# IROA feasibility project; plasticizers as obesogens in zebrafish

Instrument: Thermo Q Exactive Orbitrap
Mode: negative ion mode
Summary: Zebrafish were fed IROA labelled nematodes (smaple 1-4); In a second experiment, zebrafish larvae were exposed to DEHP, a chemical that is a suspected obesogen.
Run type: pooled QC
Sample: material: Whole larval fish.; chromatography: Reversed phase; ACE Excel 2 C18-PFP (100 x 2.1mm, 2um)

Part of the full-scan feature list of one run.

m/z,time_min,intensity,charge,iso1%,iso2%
96.009,7.20,5.7e4,-,-,-
137.047,7.20,1.7e4,-,-,-
89.075,7.22,3.6e4,-,-,-
98.036,7.22,2.0e4,-,-,-
88.901,7.22,1.6e4,-,-,-
88.899,7.23,2.9e4,-,-,-
184.072,7.25,1.7e4,-,-,-
95.025,7.26,5.6e4,-,-,-
91.030,7.27,2.4e4,-,-,-
407.025,7.27,8.9e4,1,12,-
92.007,7.27,7.7e4,-,-,-
385.019,7.27,4.9e4,-,-,-
379.002,7.27,5.7e4,1,15,-
353.007,7.27,4.3e4,-,-,-
191.020,7.27,4.0e4,-,-,-
317.032,7.27,2.6e4,-,-,-
446.989,7.27,2.3e4,-,-,-
218.988,7.27,1.8e4,-,-,-
453.008,7.27,1.7e4,-,-,-
240.997,7.27,1.7e4,-,-,-
355.005,7.27,1.7e4,-,-,-
112.051,7.27,1.6e4,-,-,-
101.024,7.27,1.5e4,-,-,-
170.833,7.27,1.5e4,-,-,-
97.040,7.28,5.7e4,-,-,-
256.962,7.28,2.3e4,-,-,-
89.991,7.29,1.3e5,-,-,-
189.983,7.31,2.4e4,-,-,-
139.051,7.32,3.3e4,-,-,-
178.062,7.32,1.9e4,-,-,-
176.046,7.32,2.1e4,-,-,-
120.020,7.32,2.0e4,-,-,-
87.008,7.34,1.4e5,-,-,-
379.003,7.35,1.4e5,1,13,4
407.025,7.35,1.4e5,1,12,-
173.009,7.35,1.2e5,-,-,-
162.839,7.35,8.1e4,-,-,-
613.084,7.35,7.8e4,1,24,-
160.842,7.35,7.8e4,-,-,-
339.039,7.35,5.6e4,-,-,-
166.062,7.35,3.8e4,-,-,-
191.020,7.35,3.7e4,-,-,-
453.007,7.35,2.4e4,-,-,-
164.836,7.35,2.3e4,-,-,-
170.833,7.35,2.3e4,-,-,-
635.067,7.35,2.3e4,-,-,-
303.034,7.35,2.0e4,-,-,-
251.023,7.35,1.9e4,-,-,-
348.968,7.35,1.9e4,-,-,-
415.007,7.35,1.6e4,-,-,-
293.034,7.35,1.5e4,-,-,-
514.978,7.35,1.5e4,-,-,-
385.019,7.35,1.1e5,1,14,-
353.007,7.35,6.7e4,1,13,40
110.036,7.35,5.4e4,-,-,-
446.990,7.35,5.0e4,1,18,-
87.005,7.35,3.3e4,-,-,-
124.028,7.35,3.1e4,-,-,-
121.052,7.35,2.2e4,-,-,-
168.836,7.35,1.8e4,-,-,-
374.990,7.35,1.8e4,-,-,-
170.960,7.35,1.8e4,-,-,-
427.000,7.35,1.6e4,-,-,-
123.056,7.36,2.3e4,-,-,-
151.051,7.36,1.6e4,-,-,-
80.025,7.36,1.6e4,-,-,-
98.949,7.36,1.7e4,-,-,-
89.007,7.36,1.6e4,-,-,-
123.902,7.36,8.2e4,-,-,-
114.936,7.36,3.6e4,-,-,-
116.934,7.36,2.0e4,-,-,-
121.041,7.37,4.2e4,-,-,-
182.921,7.37,2.6e4,-,-,-
136.863,7.37,1.2e5,-,-,-
138.860,7.37,1.7e4,-,-,-
146.939,7.38,9.9e4,-,-,-
125.900,7.38,5.6e4,-,-,-
180.923,7.38,3.5e4,-,-,-
88.965,7.38,2.2e4,-,-,-
259.876,7.38,1.7e4,-,-,-
227.041,7.39,4.6e4,-,-,-
217.013,7.39,2.2e4,-,-,-
202.992,7.39,1.5e4,-,-,-
92.025,7.40,9.4e4,-,-,-
89.991,7.40,1.2e5,-,-,-
180.900,7.41,1.5e4,-,-,-
232.915,7.43,2.5e4,-,-,-
88.966,7.44,2.2e4,-,-,-
89.010,7.44,2.1e4,-,-,-
90.980,7.45,1.5e4,-,-,-
440.888,7.48,1.5e4,-,-,-
92.007,7.48,7.7e4,-,-,-
118.041,7.48,2.1e4,-,-,-
138.067,7.48,1.6e4,-,-,-
112.989,7.49,5.3e4,-,-,-
104.954,7.50,4.8e4,-,-,-
231.932,7.50,1.8e4,-,-,-
128.959,7.50,1.7e4,-,-,-
112.015,7.50,1.7e4,-,-,-
226.928,7.51,2.2e4,-,-,-
